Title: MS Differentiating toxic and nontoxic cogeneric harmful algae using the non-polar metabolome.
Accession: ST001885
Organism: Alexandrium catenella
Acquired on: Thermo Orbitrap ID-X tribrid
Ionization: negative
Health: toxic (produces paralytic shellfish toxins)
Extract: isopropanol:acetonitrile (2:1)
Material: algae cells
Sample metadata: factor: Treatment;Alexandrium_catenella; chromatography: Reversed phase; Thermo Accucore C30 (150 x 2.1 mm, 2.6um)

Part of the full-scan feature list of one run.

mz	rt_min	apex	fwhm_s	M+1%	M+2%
1265.672	6.18	1.6e5	7	79	-
1207.584	6.18	1.4e5	4	52	-
1225.575	6.18	1.3e5	3	-	-
351.008	6.18	9.6e4	37	-	-
1576.132	6.19	3.7e5	4	111	67
925.682	6.19	3.0e5	8	-	-
1123.554	6.19	2.5e5	4	-	-
1121.698	6.19	2.2e5	4	88	-
1952.147	6.19	1.7e5	3	142	-
899.666	6.19	1.6e5	9	-	-
1111.565	6.19	1.5e5	6	92	-
1331.847	6.19	1.5e5	6	-	-
1063.564	6.19	1.4e5	4	80	-
1111.497	6.19	1.3e5	4	84	-
1099.550	6.19	1.3e5	4	-	-
283.001	6.19	1.3e5	14	-	-
1085.536	6.19	1.2e5	5	90	-
173.435	6.20	2.6e5	7	-	-
1108.588	6.20	2.2e5	5	76	-
1055.560	6.20	2.1e5	4	71	-
1100.555	6.20	1.8e5	3	-	-
1143.542	6.20	1.5e5	3	-	-
697.878	6.20	1.2e5	3	101	-
1260.752	6.20	1.1e5	6	-	-
170.833	6.20	1.1e5	4	-	-
1175.577	6.20	1.0e5	6	81	-
651.026	6.20	9.1e4	13	-	-
615.008	6.20	8.9e4	27	-	-
1028.561	6.21	3.8e5	5	76	32
173.436	6.21	2.5e5	5	-	-
1144.575	6.21	1.2e5	6	-	-
1316.807	6.21	1.1e5	5	-	-
1002.476	6.21	1.1e5	6	-	-
1020.787	6.21	9.4e4	4	-	-
599.528	6.21	9.4e4	7	-	-
1418.749	6.22	2.3e5	4	98	46
926.685	6.22	2.0e5	8	-	-
1083.564	6.22	1.9e5	6	-	-
1093.667	6.22	1.3e5	3	70	-
1124.557	6.22	1.2e5	5	-	-
927.549	6.22	1.1e5	3	-	-
975.625	6.22	1.0e5	5	-	-
1901.259	6.22	9.5e4	6	94	-
1097.731	6.23	1.3e5	4	98	-
678.548	6.23	1.0e5	9	-	-
1130.558	6.23	9.7e4	5	-	-
1848.081	6.23	5.5e5	3	117	92
1011.715	6.23	2.1e5	8	92	-
1155.670	6.23	9.3e4	4	82	-
1266.793	6.24	5.0e5	4	74	29
935.519	6.24	3.6e5	5	72	-
803.589	6.24	1.5e5	6	69	-
1302.792	6.24	1.4e5	4	87	-
1022.692	6.24	1.3e5	6	-	-
194.989	6.24	1.0e5	14	-	-
733.563	6.24	9.7e4	3	-	-
312.992	6.24	9.6e4	9	-	-
452.998	6.24	9.6e4	32	-	-
1719.021	6.24	9.2e4	4	104	-
1321.329	6.25	2.9e5	4	123	-
949.495	6.25	2.1e5	5	81	-
942.676	6.25	1.3e5	12	-	-
547.022	6.25	1.1e5	23	-	-
262.995	6.25	9.4e4	6	-	-
305.023	6.25	9.0e4	31	-	-
1115.670	6.26	3.4e5	4	63	21
515.016	6.26	1.1e5	28	-	-
695.547	6.26	9.9e4	4	-	-
555.007	6.26	9.2e4	17	-	-
1114.815	6.27	1.9e5	4	55	-
1069.757	6.27	1.0e5	4	-	-
652.599	6.27	9.3e4	3	-	-
241.011	6.27	9.3e4	11	-	-
692.340	6.28	3.2e5	4	32	-
598.541	6.28	1.9e5	4	46	-
1074.714	6.28	1.1e5	14	-	-
996.676	6.29	4.2e5	4	63	23
712.519	6.29	1.0e5	3	-	-
918.660	6.29	8.9e4	5	67	-
829.605	6.30	3.4e5	6	63	-
1064.664	6.30	1.1e5	6	74	-
1950.979	6.31	1.3e5	3	58	-
923.720	6.31	1.0e5	3	70	-
1101.468	6.32	2.4e5	4	72	46
1929.982	6.32	2.3e5	4	142	-
992.488	6.32	1.5e5	6	46	-
977.461	6.32	1.1e5	5	70	82
1071.473	6.33	2.0e5	4	91	46
1945.979	6.33	1.4e5	3	118	-
276.992	6.34	1.1e5	11	-	-
1569.039	6.35	4.4e5	4	93	63
993.705	6.35	2.9e5	6	68	25
757.543	6.35	2.3e5	5	53	-
291.008	6.35	1.7e5	25	-	-
1037.730	6.35	1.2e5	5	-	-
825.531	6.35	1.2e5	7	53	-
1481.895	6.35	2.2e5	6	93	-
226.995	6.36	1.0e5	14	-	-
1031.439	6.38	1.1e5	7	74	99
1954.064	6.38	1.0e5	3	119	-
1147.747	6.40	2.6e5	4	76	30
173.435	6.40	1.6e5	4	-	-
1914.228	6.40	1.0e5	3	-	-
1001.543	6.41	4.5e5	6	81	54
1175.745	6.41	1.7e5	5	85	-
883.614	6.41	1.2e5	3	-	-
1071.715	6.42	3.0e5	5	70	-
1028.561	6.42	1.8e5	4	62	-
1147.547	6.42	1.8e5	5	79	-
1800.227	6.42	1.2e5	3	123	93
1143.571	6.42	1.2e5	4	-	-
583.001	6.42	9.0e4	11	-	-
1114.815	6.43	4.2e5	5	80	39
815.626	6.43	2.4e5	4	56	-
1550.017	6.43	1.9e5	4	128	-
1826.242	6.43	1.2e5	3	151	-
665.042	6.43	1.2e5	12	-	-
370.994	6.43	1.1e5	23	-	-
1259.749	6.43	1.1e5	6	88	-
1191.779	6.43	1.0e5	3	-	-
1913.224	6.43	9.7e4	4	-	-
1004.543	6.44	2.4e5	4	-	-
1361.963	6.44	2.1e5	3	107	48
911.684	6.44	1.5e5	6	-	-
1384.796	6.44	1.1e5	3	-	-
170.833	6.44	1.0e5	6	-	-
724.503	6.45	2.3e5	2	-	-
1055.561	6.45	1.3e5	4	66	-
501.036	6.45	9.8e4	33	-	-
1211.008	6.46	2.2e5	3	-	-
1149.540	6.46	1.3e5	3	63	-
1407.878	6.46	1.1e5	6	121	-
353.004	6.46	1.1e5	26	-	-
273.017	6.46	9.9e4	23	-	-
1236.021	6.47	4.7e5	3	83	25
719.532	6.47	4.4e5	4	40	-
927.469	6.47	4.4e5	3	70	-
975.682	6.47	4.0e5	4	61	-
1027.709	6.47	2.2e5	6	-	-
1025.586	6.47	2.1e5	6	60	-
1151.538	6.47	2.0e5	2	-	-
1606.094	6.47	1.8e5	3	95	-
173.435	6.47	1.7e5	7	-	-
1166.795	6.47	1.7e5	3	69	-
1001.696	6.47	1.4e5	7	-	-
1025.708	6.47	1.3e5	17	59	-
419.032	6.47	1.3e5	27	-	-
1235.023	6.47	1.2e5	2	-	-
408.991	6.47	9.6e4	20	-	-
463.003	6.47	9.0e4	19	-	-
1520.105	6.47	5.4e5	3	127	78
248.961	6.47	4.0e5	6	-	-
1455.912	6.47	2.9e5	3	84	39
719.583	6.47	2.7e5	3	-	-
750.518	6.47	2.1e5	3	-	-
1116.706	6.47	1.5e5	3	-	-
1141.686	6.47	1.4e5	7	81	-
1043.720	6.47	1.2e5	8	82	-
673.526	6.47	1.1e5	4	-	-
1238.904	6.47	1.0e5	3	-	-
1041.581	6.47	9.4e4	3	78	-
1288.035	6.48	3.9e5	3	106	43
939.694	6.48	3.4e5	6	69	24
947.662	6.48	2.7e5	7	66	-
941.673	6.48	2.3e5	7	-	-
1059.715	6.48	2.2e5	7	79	29
629.491	6.48	2.0e5	4	-	-
1045.721	6.48	1.9e5	7	100	-
963.477	6.48	1.9e5	3	-	-
913.678	6.48	1.8e5	6	-	-
1115.703	6.48	1.3e5	3	-	-
1149.059	6.48	1.2e5	2	-	-
667.509	6.48	1.1e5	5	-	-
843.636	6.48	1.0e5	4	62	-
401.005	6.48	1.0e5	22	-	-
731.526	6.48	9.7e4	4	-	-
447.028	6.48	9.2e4	22	-	-
242.944	6.48	9.1e4	5	-	-
499.020	6.48	9.0e4	26	-	-
543.504	6.49	4.0e5	4	51	26
970.708	6.49	3.5e5	6	34	-
1011.715	6.49	3.4e5	6	75	-
1028.605	6.49	2.7e5	4	72	-
876.626	6.49	2.7e5	4	50	-
949.678	6.49	2.5e5	6	68	-
1029.725	6.49	2.4e5	7	80	-
765.568	6.49	2.0e5	3	76	-
943.688	6.49	1.9e5	7	88	-
1234.044	6.49	1.9e5	3	89	-
173.436	6.49	1.4e5	20	-	-
1261.040	6.49	1.4e5	3	-	-
745.599	6.49	1.4e5	4	-	-
713.557	6.49	1.3e5	3	-	-
755.539	6.49	1.2e5	2	-	-
987.705	6.49	1.1e5	7	-	-
917.673	6.49	1.0e5	5	-	-
565.011	6.49	1.0e5	17	-	-
561.036	6.49	9.8e4	34	-	-
403.001	6.49	9.8e4	10	-	-
1287.039	6.49	9.7e4	3	-	-
981.705	6.49	9.5e4	6	-	-
439.416	6.49	9.5e4	7	-	-
581.022	6.49	9.0e4	17	93	-
973.678	6.50	5.7e5	6	81	-
1062.065	6.50	3.8e5	3	64	-
1037.730	6.50	2.3e5	6	73	-
809.575	6.50	2.0e5	4	42	-
825.641	6.50	2.0e5	3	63	-
843.621	6.50	1.7e5	3	53	-
1292.894	6.50	1.3e5	2	82	-
495.479	6.50	1.3e5	8	-	-
746.602	6.50	1.2e5	3	-	-
180.973	6.50	1.1e5	6	-	-
435.007	6.50	1.0e5	49	-	-
1073.730	6.50	9.6e4	3	-	-
1039.602	6.51	4.3e5	3	71	-
983.540	6.51	3.2e5	3	54	-
1359.933	6.51	2.6e5	4	66	-
775.646	6.51	2.4e5	4	56	-
1149.729	6.51	2.0e5	4	88	-
875.677	6.51	2.0e5	4	85	-
1288.053	6.51	1.7e5	3	81	98
723.578	6.51	1.5e5	4	52	-
1028.713	6.51	1.5e5	5	-	-
523.474	6.51	1.4e5	4	-	-
593.082	6.51	1.3e5	8	-	-
609.557	6.51	1.2e5	7	-	-
1009.699	6.51	1.1e5	10	-	-
316.948	6.51	1.0e5	6	-	-
996.724	6.51	9.6e4	7	-	-
1088.081	6.51	9.5e4	2	-	-
1261.064	6.51	9.1e4	2	-	-
969.704	6.52	5.2e5	7	-	-
986.703	6.52	5.1e5	7	-	-
955.545	6.52	5.0e5	3	64	-
665.536	6.52	4.6e5	4	40	-
1085.732	6.52	4.0e5	4	34	-
1084.729	6.52	3.6e5	4	-	-
715.573	6.52	1.8e5	4	61	-
1041.704	6.52	1.7e5	5	66	-
937.699	6.52	1.5e5	3	65	-
621.518	6.52	1.5e5	5	-	-
479.091	6.52	1.4e5	8	-	-
789.615	6.52	1.4e5	3	49	-
1006.713	6.52	1.2e5	3	-	-
773.594	6.52	1.2e5	3	-	-
481.463	6.52	1.2e5	8	-	-
1192.753	6.52	1.0e5	2	-	-
1002.698	6.52	9.9e4	6	-	-
1205.428	6.52	9.5e4	2	-	-
293.176	6.53	4.8e5	8	24	-
959.683	6.53	3.3e5	7	54	-
963.715	6.53	2.3e5	4	52	-
791.584	6.53	2.1e5	3	49	-
777.531	6.53	2.1e5	3	34	-
675.666	6.53	1.8e5	3	-	-
893.673	6.53	1.6e5	3	59	-
405.071	6.53	1.4e5	9	-	-
529.031	6.53	9.8e4	34	-	-
453.432	6.53	9.0e4	4	-	-
1099.713	6.54	5.6e5	3	68	38
961.638	6.54	5.5e5	3	69	21
299.099	6.54	5.4e5	9	-	-
1331.847	6.54	5.2e5	4	83	35
925.693	6.54	4.2e5	7	78	-
345.104	6.54	3.5e5	4	-	-
907.602	6.54	3.1e5	3	54	-
1019.720	6.54	1.6e5	6	68	-
720.535	6.54	1.6e5	3	-	-
960.641	6.54	1.4e5	3	-	-
835.590	6.54	1.4e5	4	-	-
521.138	6.54	1.1e5	9	-	-
885.682	6.54	1.1e5	2	-	-
1021.611	6.54	1.0e5	3	-	-
673.526	6.54	1.0e5	3	-	-
533.006	6.54	9.7e4	24	-	-
1055.741	6.54	9.6e4	7	-	-
876.380	6.55	2.0e5	3	-	-
1336.766	6.55	1.4e5	3	59	-
213.015	6.55	1.0e5	16	-	-
1433.895	6.55	9.9e4	3	88	-
1005.741	6.55	9.1e4	4	90	-
1218.826	6.55	8.9e4	3	84	-
1165.719	6.56	2.1e5	3	90	38
413.005	6.57	9.9e4	14	-	-
368.999	6.58	1.1e5	32	-	-
1864.412	6.59	3.2e5	3	122	92
1090.680	6.59	1.4e5	4	65	-
961.714	6.59	9.9e4	4	59	-
1180.811	6.59	9.6e4	4	109	-
944.676	6.59	3.5e5	4	63	25
451.039	6.59	9.9e4	22	-	-
1238.771	6.59	9.7e4	7	-	-
1097.789	6.60	1.7e5	4	80	-
337.029	6.60	1.0e5	25	-	-
701.023	6.60	9.2e4	7	-	-
997.699	6.61	5.5e5	4	60	-
1071.715	6.61	5.3e5	4	74	24
1123.747	6.61	5.0e5	4	68	-
955.581	6.61	3.4e5	3	57	-
726.625	6.61	1.0e5	5	-	-
763.609	6.62	2.5e5	3	44	-
737.594	6.62	2.3e5	3	48	-
1029.773	6.62	1.9e5	4	63	-
1025.587	6.62	1.8e5	4	85	-
159.975	6.62	1.6e5	3	-	-
1268.808	6.62	1.5e5	3	-	-
700.610	6.62	1.2e5	4	-	-
1039.603	6.62	1.0e5	4	77	-
1044.792	6.62	9.8e4	2	-	-
1067.763	6.63	5.4e5	3	61	19
1061.450	6.63	4.9e5	3	83	-
930.705	6.63	3.7e5	3	42	-
1243.732	6.63	2.9e5	3	67	31
1359.879	6.63	2.2e5	3	82	43
467.448	6.63	2.0e5	4	-	-
949.678	6.63	1.8e5	6	-	-
859.667	6.63	1.7e5	4	72	-
1052.492	6.63	1.6e5	3	72	-
1053.618	6.63	1.4e5	4	88	-
969.524	6.63	1.3e5	3	-	-
854.673	6.63	1.1e5	3	-	-
983.540	6.64	5.6e5	3	69	11
1011.571	6.64	5.3e5	3	94	31
945.647	6.64	2.4e5	4	61	-
1372.763	6.64	2.3e5	3	98	-
231.932	6.64	2.0e5	7	-	-
1025.732	6.64	1.8e5	3	-	-
1023.715	6.64	1.5e5	3	-	-
713.557	6.64	1.5e5	3	-	-
170.833	6.64	1.4e5	4	-	-
674.886	6.64	1.4e5	4	-	-
1604.903	6.64	1.1e5	3	106	-
168.836	6.64	1.1e5	4	-	-
685.562	6.64	1.1e5	3	-	-
399.009	6.64	1.0e5	7	-	-
695.547	6.65	3.1e5	3	48	-
675.388	6.65	2.5e5	2	-	-
1192.862	6.65	2.0e5	4	-	-
1005.597	6.65	1.9e5	3	86	-
979.729	6.65	1.8e5	4	62	-
1437.887	6.65	1.2e5	2	-	-
971.720	6.65	1.0e5	10	-	-
1052.606	6.65	9.3e4	3	-	-
1073.731	6.66	4.0e5	3	69	-
1100.750	6.66	3.7e5	4	40	-
987.715	6.66	3.2e5	8	63	-
1256.809	6.66	3.1e5	4	107	-
721.563	6.66	1.8e5	3	51	-
879.492	6.66	1.7e5	3	48	-
898.691	6.66	1.7e5	3	45	-
947.663	6.66	1.6e5	5	-	-
1281.832	6.66	1.5e5	3	-	-
1268.842	6.66	1.3e5	3	-	-
997.734	6.66	1.1e5	4	-	-
951.694	6.66	9.7e4	13	-	-
1169.793	6.66	9.5e4	4	-	-
447.007	6.66	8.9e4	13	-	-
1079.715	6.67	3.0e5	4	32	-
173.436	6.67	1.3e5	6	-	-
1028.605	6.67	1.2e5	3	-	-
197.808	6.68	5.8e5	4	-	-
1078.711	6.68	4.4e5	4	88	21
1151.778	6.68	1.2e5	3	101	-
199.805	6.69	2.3e5	4	-	-
1049.731	6.69	1.5e5	4	62	-
962.718	6.69	1.2e5	3	-	-
497.025	6.69	9.0e4	37	-	-
975.682	6.70	5.6e5	3	67	17
1469.368	6.70	4.9e5	3	131	-
1476.829	6.70	1.4e5	2	-	-
1098.792	6.70	1.2e5	4	-	-
1123.804	6.70	1.1e5	6	95	-
961.714	6.70	1.1e5	3	-	-
595.022	6.70	1.1e5	23	-	-
483.045	6.70	1.0e5	36	-	-
1039.746	6.71	5.1e5	5	73	27
1065.763	6.71	2.7e5	4	84	-
1319.842	6.71	1.2e5	3	82	-
415.021	6.71	9.7e4	34	-	-
1023.773	6.71	3.0e5	3	60	-
1987.436	6.71	2.1e5	3	138	-
997.757	6.71	1.8e5	4	91	-
946.692	6.72	5.0e5	4	60	25
971.720	6.72	1.8e5	5	70	29
1031.789	6.72	1.4e5	4	62	-
896.684	6.72	1.1e5	4	-	-
433.012	6.73	9.9e4	11	-	-
705.576	6.74	4.7e5	3	45	-
1047.752	6.74	2.9e5	3	88	40
967.725	6.74	2.1e5	4	69	-
899.663	6.74	9.3e4	7	-	-
1003.713	6.75	4.5e5	3	50	-
1045.532	6.75	4.3e5	3	70	36
856.689	6.75	1.8e5	4	57	-
1092.696	6.75	9.4e4	4	-	-
627.560	6.75	9.2e4	3	-	-
647.051	6.75	9.1e4	9	-	-
369.035	6.75	8.9e4	33	-	-
901.549	6.76	5.3e5	3	70	19
